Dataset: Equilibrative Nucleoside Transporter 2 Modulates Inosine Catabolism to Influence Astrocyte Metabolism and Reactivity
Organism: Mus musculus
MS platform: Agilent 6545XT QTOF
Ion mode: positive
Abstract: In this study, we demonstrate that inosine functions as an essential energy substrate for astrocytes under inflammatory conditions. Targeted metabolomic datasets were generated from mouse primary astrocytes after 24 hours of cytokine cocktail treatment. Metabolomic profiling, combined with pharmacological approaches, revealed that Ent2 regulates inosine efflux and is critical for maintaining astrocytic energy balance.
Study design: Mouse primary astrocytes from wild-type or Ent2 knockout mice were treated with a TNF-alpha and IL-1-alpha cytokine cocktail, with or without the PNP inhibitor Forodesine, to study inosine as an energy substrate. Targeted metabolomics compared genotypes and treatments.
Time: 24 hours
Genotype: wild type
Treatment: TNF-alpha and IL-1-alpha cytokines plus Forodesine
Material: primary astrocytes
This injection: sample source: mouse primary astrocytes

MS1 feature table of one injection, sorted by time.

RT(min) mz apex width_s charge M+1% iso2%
4.63 153.138 9.1e2 76 - - -
4.64 156.149 8.7e2 65 - - -
4.64 140.126 6.4e2 75 - - -
4.64 225.206 3.5e2 3 - - -
4.64 247.912 9.2e2 4 - - -
4.64 109.065 4.0e2 2 - - -
4.64 88.040 3.7e2 3 - - -
4.64 409.841 3.1e2 2 - - -
4.65 215.964 5.6e2 3 - - -
4.65 74.024 4.5e2 2 - - -
4.65 287.905 3.9e2 3 - - -
4.65 121.064 3.4e2 7 - - -
4.66 152.070 4.3e2 31 - - -
4.67 181.109 6.3e2 4 - - -
4.67 210.087 5.7e2 3 - - -
4.67 95.060 4.6e2 17 - - -
4.67 139.051 3.7e2 12 - - -
4.68 113.060 2.9e2 5 - - -
4.69 229.229 3.5e2 2 - - -
4.70 156.102 6.2e2 6 - - -
4.70 162.076 5.2e2 3 - - -
4.70 107.086 2.4e2 3 - - -
4.71 116.071 1.1e3 4 - - -
4.71 111.080 5.0e2 13 - - -
4.72 245.114 7.5e2 3 - - -
4.72 135.044 2.7e2 4 - - -
4.73 125.107 1.2e3 76 - - -
4.73 98.975 7.3e2 43 - - -
4.73 123.055 3.1e2 15 - - -
4.74 298.813 9.3e2 25 - - -
4.74 162.899 5.8e2 32 - - -
4.74 122.097 4.5e2 87 - - -
4.74 314.786 4.3e2 6 - - -
4.74 266.865 4.0e2 23 - - -
4.75 169.133 3.3e2 8 - - -
4.75 101.060 2.6e2 4 - - -
4.76 109.064 4.7e2 4 - - -
4.77 420.750 5.1e2 24 - - -
4.78 354.779 5.7e2 23 - - -
4.78 111.080 4.3e2 6 - - -
4.78 130.050 3.4e2 2 - - -
4.78 300.811 2.6e2 5 - - -
4.79 261.174 6.8e2 62 - - -
4.79 436.724 4.1e2 7 - - -
4.79 178.873 1.0e3 32 - - -
4.79 249.108 4.4e2 2 - - -
4.79 120.065 4.0e2 3 - - -
4.80 103.124 3.4e2 4 - - -
4.82 239.223 3.8e2 26 - - -
4.82 121.065 3.3e2 8 - - -
4.84 169.085 2.9e2 2 - - -
4.84 346.047 8.3e2 3 - - -
4.84 447.985 4.5e2 2 - - -
4.84 463.959 4.5e2 3 - - -
4.84 78.985 3.1e2 4 - - -
4.85 308.091 1.2e3 3 - - -
4.85 330.073 6.0e2 2 - - -
4.85 180.882 3.4e2 3 - - -
4.86 100.113 4.1e2 6 - - -
4.87 196.857 4.2e2 3 - - -
4.87 229.229 2.9e2 2 - - -
4.88 436.138 7.1e2 3 - - -
4.90 121.101 3.9e2 36 - - -
4.91 436.724 3.5e2 11 - - -
4.91 119.088 3.1e2 8 - - -
4.91 153.091 3.0e2 7 - - -
4.91 103.123 2.5e2 4 - - -
4.92 144.927 1.3e3 26 - - -
4.93 286.212 4.3e2 10 - - -
4.94 139.094 3.0e2 14 - - -
4.95 81.913 6.2e2 80 - - -
4.95 109.076 4.8e2 76 - - -
4.95 237.194 2.8e2 8 - - -
4.96 184.180 5.2e2 74 - - -
4.96 169.085 3.6e2 8 - - -
4.96 157.169 3.2e2 7 - - -
4.97 282.839 7.3e2 25 - - -
4.97 138.066 6.9e2 48 - - -
4.97 388.804 3.0e2 3 - - -
4.98 404.777 5.0e2 24 - - -
4.98 112.076 3.6e2 5 - - -
4.98 104.071 2.7e2 4 - - -
4.99 338.805 6.4e2 26 - - -
4.99 127.075 3.6e2 21 - - -
4.99 95.060 4.1e2 15 - - -
5.01 159.168 1.3e3 52 - - -
5.01 427.376 3.6e2 15 - - -
5.01 128.070 3.5e2 12 - - -
5.02 468.094 9.1e2 3 - - -
5.02 426.047 8.8e2 3 - - -
5.02 386.025 7.5e2 3 - - -
5.02 370.052 6.1e2 4 - - -
5.02 423.980 3.8e2 2 - - -
5.03 408.007 4.6e2 3 - - -
5.03 322.831 4.5e2 23 - - -
5.04 56.050 4.0e2 6 - - -
5.04 119.035 3.4e2 3 - - -
5.04 515.154 3.3e2 2 - - -
5.04 103.124 2.8e2 7 - - -
5.08 108.081 5.8e2 76 - - -
5.09 70.066 9.3e2 73 - - -
5.09 147.169 6.8e2 43 - - -
5.10 320.218 6.8e2 7 - - -
5.10 111.080 6.3e2 25 - - -
5.10 705.980 3.8e2 2 - - -
5.10 652.050 3.5e2 2 - - -
5.11 58.065 1.3e3 74 - - -
5.11 116.107 1.1e3 52 - - -
5.11 668.025 9.9e2 4 - - -
5.11 683.998 7.3e2 3 - - -
5.11 322.259 5.2e2 28 - - -
5.11 139.075 4.3e2 57 - - -
5.11 455.088 4.0e2 2 - - -
5.11 333.194 3.6e2 2 - - -
5.12 402.097 3.7e2 2 - - -
5.12 100.076 3.6e2 12 - - -
5.12 237.195 2.5e2 4 - - -
5.13 258.110 7.5e2 3 - - -
5.13 122.081 6.7e2 6 - - -
5.13 186.076 5.8e2 3 - - -
5.13 463.317 5.1e2 61 - - -
5.13 113.060 4.2e2 37 - - -
5.13 139.095 3.4e2 7 - - -
5.14 123.055 8.5e2 5 - - -
5.14 86.060 7.3e2 49 - - -
5.14 78.985 5.2e2 27 - - -
5.14 101.060 4.6e2 8 - - -
5.14 104.071 4.6e2 23 - - -
5.14 115.076 4.0e2 6 - - -
5.14 180.894 3.8e2 2 - - -
5.14 103.086 3.7e2 5 - - -
5.14 123.117 3.0e2 2 - - -
5.14 425.362 2.9e2 7 - - -
5.14 212.841 8.6e2 4 - - -
5.14 196.868 7.5e2 4 - - -
5.14 155.070 4.0e2 21 - - -
5.14 121.101 3.7e2 22 - - -
5.15 112.076 3.5e2 5 - - -
5.15 251.982 3.1e2 17 - - -
5.15 119.088 3.0e2 10 - - -
5.16 429.239 4.4e2 55 - - -
5.16 186.197 3.8e2 5 - - -
5.17 335.073 5.0e2 2 - - -
5.17 152.070 3.7e2 8 - - -
5.17 105.954 2.6e2 5 - - -
5.18 298.813 4.7e2 4 - - -
5.18 107.086 3.1e2 6 - - -
5.18 420.751 2.9e2 4 - - -
5.18 94.065 2.8e2 4 - - -
5.19 282.839 5.1e2 5 - - -
5.19 338.806 5.1e2 5 - - -
5.19 157.169 3.4e2 11 - - -
5.19 199.199 3.7e2 6 - - -
5.20 103.955 6.4e2 45 - - -
5.20 75.092 2.7e2 3 - - -
5.21 91.054 4.7e2 67 - - -
5.21 322.832 3.5e2 4 - - -
5.21 266.865 3.4e2 4 - - -
5.22 204.226 4.5e2 6 - - -
5.23 527.069 6.1e2 3 - - -
5.23 384.980 4.9e2 2 - - -
5.24 97.028 1.4e3 3 - - -
5.24 112.051 1.1e3 4 - - -
5.24 511.095 6.7e2 3 - - -
5.24 325.042 6.0e2 3 - - -
5.24 400.953 4.4e2 2 - - -
5.24 347.024 3.7e2 2 - - -
5.25 375.098 1.4e3 10 - - -
5.25 437.302 5.6e2 59 - - -
5.25 225.206 3.8e2 5 - - -
5.26 170.057 1.2e3 5 - - -
5.26 446.134 5.9e2 5 - - -
5.26 184.073 5.8e2 5 - - -
5.26 87.055 4.7e2 3 - - -
5.26 348.070 4.3e2 3 - - -
5.26 465.333 3.7e2 11 - - -
5.26 107.086 3.0e2 4 - - -
5.27 445.060 1.4e3 2 - - -
5.27 290.020 1.0e3 2 - - -
5.27 461.033 8.9e2 2 - - -
5.27 194.033 8.8e2 2 - - -
5.27 234.025 8.7e2 3 - - -
5.27 101.060 4.6e2 12 - - -
5.27 115.076 4.0e2 10 - - -
5.27 153.091 3.6e2 25 - - -
5.27 359.123 3.3e2 3 - - -
5.28 253.971 6.0e2 3 - - -
5.28 402.097 4.8e2 9 - - -
5.28 79.054 4.1e2 24 - - -
5.28 103.086 3.3e2 8 - - -
5.29 298.096 9.0e2 3 - - -
5.29 564.082 6.2e2 2 - - -
5.29 100.076 4.7e2 9 - - -
5.29 212.851 4.4e2 4 - - -
5.29 182.081 4.3e2 19 - - -
5.29 102.055 4.1e2 9 - - -
5.29 109.064 4.0e2 9 - - -
5.29 275.951 3.7e2 3 - - -
5.29 483.015 3.5e2 2 - - -
5.29 196.877 5.9e2 5 - - -
